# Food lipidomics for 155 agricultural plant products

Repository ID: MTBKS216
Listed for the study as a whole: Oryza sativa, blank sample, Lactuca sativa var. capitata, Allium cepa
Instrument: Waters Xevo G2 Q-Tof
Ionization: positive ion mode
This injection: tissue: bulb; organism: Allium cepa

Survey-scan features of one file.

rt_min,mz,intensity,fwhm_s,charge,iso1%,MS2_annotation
1.02,235.027,1.3e3,4,-,-,
1.02,203.052,9.9e2,2,-,-,
1.02,221.118,1.7e3,7,-,-,
1.02,294.208,1.2e3,5,-,-,
1.04,129.036,1.0e3,2,-,-,
1.05,129.038,1.3e3,8,-,-,
1.08,113.042,1.1e3,13,-,-,
1.11,267.002,1.8e3,8,-,-,
1.14,298.973,1.3e3,8,-,-,
1.18,317.287,1.4e3,2,-,-,
1.24,316.285,9.3e3,7,1,20,
1.28,279.160,1.6e3,7,-,-,
1.30,149.024,4.1e3,6,-,-,
1.30,343.301,1.2e3,3,-,-,
1.33,342.300,5.2e3,6,-,-,
1.41,330.301,2.7e3,5,1,30,
1.45,534.915,1.6e3,6,-,-,
1.46,536.914,2.1e3,10,1,28,
1.47,316.285,3.5e3,6,-,-,
1.48,298.273,1.5e3,3,-,-,
1.49,318.300,2.6e4,6,1,21,
1.49,280.263,9.9e2,6,-,-,
1.54,534.905,1.5e3,3,-,-,
1.56,534.915,1.0e3,2,-,-,
1.63,403.233,2.0e3,4,1,28,
1.64,329.161,1.6e3,6,1,18,
1.65,324.289,3.4e3,5,1,23,
1.66,344.315,5.4e4,6,1,24,C20H42NO3+
1.66,342.300,1.2e4,6,1,22,
1.68,520.338,4.3e3,7,1,43,
1.70,368.315,1.2e3,4,-,-,
1.73,326.379,1.0e3,2,-,-,
1.75,332.315,2.0e3,4,-,-,
1.77,402.359,4.6e3,5,1,25,
1.77,402.355,5.4e3,4,1,21,
1.78,504.323,1.1e4,4,1,37,
1.78,545.351,1.7e3,4,-,-,
1.79,487.296,6.0e3,4,1,31,
1.79,356.316,1.0e3,3,-,-,
1.81,546.352,1.0e3,4,-,-,
1.82,356.314,1.2e3,5,1,31,
1.84,147.933,1.1e3,20,-,-,
1.89,344.315,1.0e4,5,1,21,
1.89,496.338,3.6e3,6,1,48,
1.90,190.956,1.0e3,4,-,-,
2.00,346.331,5.3e3,4,1,22,
2.01,466.414,1.0e3,2,-,-,
2.01,510.440,1.0e3,2,-,-,
2.02,522.352,2.3e3,4,-,-,
2.04,370.330,1.8e4,4,1,28,
2.04,356.316,1.7e3,5,1,25,
2.11,358.331,2.1e3,4,1,20,
2.15,566.380,2.0e5,4,1,31,
2.15,569.402,2.1e3,6,-,-,
2.15,184.076,1.1e3,7,-,-,
2.17,588.364,1.8e3,4,1,34,
2.23,458.332,1.0e3,4,-,-,
2.24,430.388,8.3e3,5,-,-,
2.24,384.347,5.2e3,4,1,34,
2.27,430.387,7.8e3,7,-,-,
2.27,263.238,1.3e3,4,-,-,
2.28,315.252,4.8e4,4,1,20,
2.28,241.180,4.8e3,4,-,-,
2.28,301.235,4.1e3,5,1,14,
2.32,188.955,1.0e3,4,-,-,
2.35,256.263,1.0e3,3,-,-,
2.38,580.396,1.0e3,5,-,-,
2.39,326.304,2.4e3,3,-,-,
2.46,149.931,1.1e3,19,-,-,
2.48,331.284,1.2e3,2,-,-,
2.53,601.422,1.4e3,5,1,31,
2.55,600.416,3.1e3,7,-,-,
2.55,566.382,1.6e3,4,-,-,
2.58,357.299,1.6e3,3,-,-,
2.63,566.376,1.4e3,4,-,-,
2.67,566.382,1.1e3,8,-,-,
2.70,228.195,3.0e3,3,-,-,
2.70,147.932,1.2e3,11,-,-,
2.70,328.321,1.3e3,3,-,-,
2.73,400.377,1.2e3,4,-,-,
2.78,328.322,1.3e3,3,-,-,
2.78,188.959,1.0e3,11,-,-,
2.83,228.196,2.5e3,3,-,-,
2.84,284.294,2.2e3,3,-,-,
2.85,426.394,3.3e3,2,-,-,
2.85,190.958,1.1e3,12,-,-,
2.89,422.362,1.3e3,3,-,-,
2.91,147.932,1.0e3,20,-,-,
2.92,310.311,1.1e3,3,-,-,
2.98,816.576,1.6e3,3,-,-,
3.10,149.023,9.5e3,8,-,-,
3.10,814.552,1.9e3,8,1,39,
3.11,391.282,3.1e4,7,1,25,
3.11,167.033,5.2e3,9,1,13,
3.11,279.158,4.7e3,7,1,18,
3.11,814.563,1.4e3,7,-,-,
3.12,413.263,2.2e3,8,-,-,
3.12,209.080,1.6e3,9,-,-,
3.12,571.397,1.3e3,5,-,-,
3.12,566.441,1.2e3,4,-,-,
